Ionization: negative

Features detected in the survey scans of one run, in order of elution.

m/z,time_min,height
245.806,17.89,2.8e1
207.839,17.89,6.3e1
326.780,17.89,3.7e1
124.897,17.89,3.6e1
245.810,17.89,3.5e1
416.782,17.89,3.1e1
576.666,17.90,4.3e1
208.842,17.90,3.9e1
123.903,17.90,3.5e1
742.551,17.90,3.2e1
259.882,17.90,2.1e1
527.699,17.91,5.5e1
621.644,17.91,4.4e1
100.934,17.91,2.7e1
605.658,17.92,5.3e1
626.654,17.92,4.9e1
582.705,17.92,4.7e1
829.558,17.92,3.6e1
756.578,17.92,2.9e1
827.548,17.92,2.6e1
387.801,17.92,2.6e1
112.988,17.93,3.3e1
835.555,17.93,3.2e1
712.630,17.93,3.1e1
171.880,17.93,2.8e1
736.563,17.93,2.6e1
905.501,17.93,2.6e1
892.513,17.93,2.4e1
354.774,17.93,2.2e1
369.770,17.93,1.9e1
362.788,17.94,4.1e1
798.556,17.94,3.5e1
115.924,17.94,2.7e1
101.944,17.94,2.7e1
186.881,17.94,2.7e1
623.652,17.94,2.6e1
100.956,17.94,2.3e1
818.546,17.94,2.3e1
643.657,17.94,2.3e1
687.646,17.94,6.5e1
683.646,17.94,5.6e1
804.578,17.94,5.1e1
800.565,17.94,4.4e1
701.642,17.94,3.0e1
506.728,17.94,2.3e1
775.593,17.94,2.2e1
142.950,17.94,2.2e1
658.654,17.95,6.3e1
755.592,17.95,5.3e1
800.585,17.95,4.3e1
523.719,17.95,4.1e1
843.533,17.95,3.4e1
261.874,17.95,3.3e1
872.518,17.95,2.9e1
642.653,17.96,6.3e1
379.789,17.96,6.3e1
788.591,17.96,5.1e1
609.654,17.96,4.5e1
422.791,17.96,4.0e1
117.938,17.96,3.0e1
380.794,17.96,2.8e1
760.592,17.96,2.6e1
470.784,17.96,2.6e1
299.830,17.96,2.4e1
291.809,17.96,2.3e1
703.644,17.97,6.0e1
480.732,17.97,5.6e1
435.732,17.97,5.0e1
742.573,17.97,4.4e1
375.798,17.97,3.4e1
493.730,17.97,3.0e1
346.800,17.97,2.8e1
627.646,17.97,2.6e1
661.639,17.97,2.2e1
862.555,17.97,2.2e1
492.727,17.98,5.3e1
626.668,17.98,4.0e1
599.718,17.98,3.6e1
535.725,17.98,3.0e1
556.715,17.98,2.8e1
772.573,17.98,2.6e1
732.646,17.98,2.6e1
757.588,17.99,4.7e1
669.647,17.99,3.9e1
336.808,17.99,3.9e1
802.568,17.99,3.7e1
129.884,17.99,3.7e1
533.717,17.99,3.4e1
455.794,17.99,3.3e1
319.810,17.99,3.1e1
497.737,17.99,2.7e1
454.783,17.99,2.3e1
601.722,17.99,2.3e1
274.862,17.99,1.9e1
350.862,17.99,1.8e1
656.678,18.00,5.9e1
759.589,18.00,5.4e1
554.725,18.00,5.3e1
305.863,18.00,3.1e1
264.871,18.00,2.9e1
